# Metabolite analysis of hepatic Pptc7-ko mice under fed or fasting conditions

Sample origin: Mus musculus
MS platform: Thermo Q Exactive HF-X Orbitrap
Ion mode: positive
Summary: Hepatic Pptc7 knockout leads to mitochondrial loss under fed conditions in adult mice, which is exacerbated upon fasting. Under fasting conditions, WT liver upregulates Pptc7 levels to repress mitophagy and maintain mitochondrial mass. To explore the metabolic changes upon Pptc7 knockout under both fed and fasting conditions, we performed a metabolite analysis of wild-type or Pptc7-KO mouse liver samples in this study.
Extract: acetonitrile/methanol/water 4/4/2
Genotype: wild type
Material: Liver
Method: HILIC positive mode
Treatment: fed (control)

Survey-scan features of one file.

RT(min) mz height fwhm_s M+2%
3.22 800.493 4.5e5 21 -
3.22 137.150 3.2e5 10 -
3.23 136.048 1.6e6 9 -
3.23 937.724 4.4e5 12 -
3.23 812.515 2.9e5 13 -
3.23 256.263 2.8e5 28 -
3.24 123.941 1.0e6 8 -
3.24 346.274 2.5e5 13 -
3.26 104.993 2.5e6 8 -
3.26 79.990 9.8e5 3 -
3.26 213.232 6.2e5 9 -
3.27 262.238 1.6e6 22 -
3.27 171.149 3.9e5 29 -
3.30 86.097 9.7e5 50 -
3.30 260.258 5.0e5 13 -
3.32 234.077 2.9e5 116 -
3.33 115.064 5.5e5 11 -
3.34 138.128 1.3e6 16 -
3.34 104.107 8.3e5 32 -
3.36 213.059 3.2e5 22 -
3.37 132.987 3.3e5 32 -
3.38 112.087 9.3e5 21 -
3.38 272.185 3.0e5 103 -
3.42 114.092 9.9e5 4 -
3.42 112.087 8.6e5 2 -
3.43 86.097 9.3e5 9 -
3.43 202.216 5.8e5 41 -
3.43 244.227 4.3e5 15 -
3.43 908.689 3.3e5 10 -
3.43 246.493 2.7e5 11 -
3.44 130.086 1.5e6 29 -
3.51 136.048 2.9e6 25 -
3.51 227.125 1.8e6 15 -
3.51 86.097 1.0e6 4 -
3.52 528.271 2.5e6 21 6
3.52 377.145 1.0e6 19 -
3.52 152.022 4.1e5 23 -
3.52 373.342 3.4e5 10 -
3.54 115.064 7.5e5 15 -
3.54 399.127 3.7e5 26 -
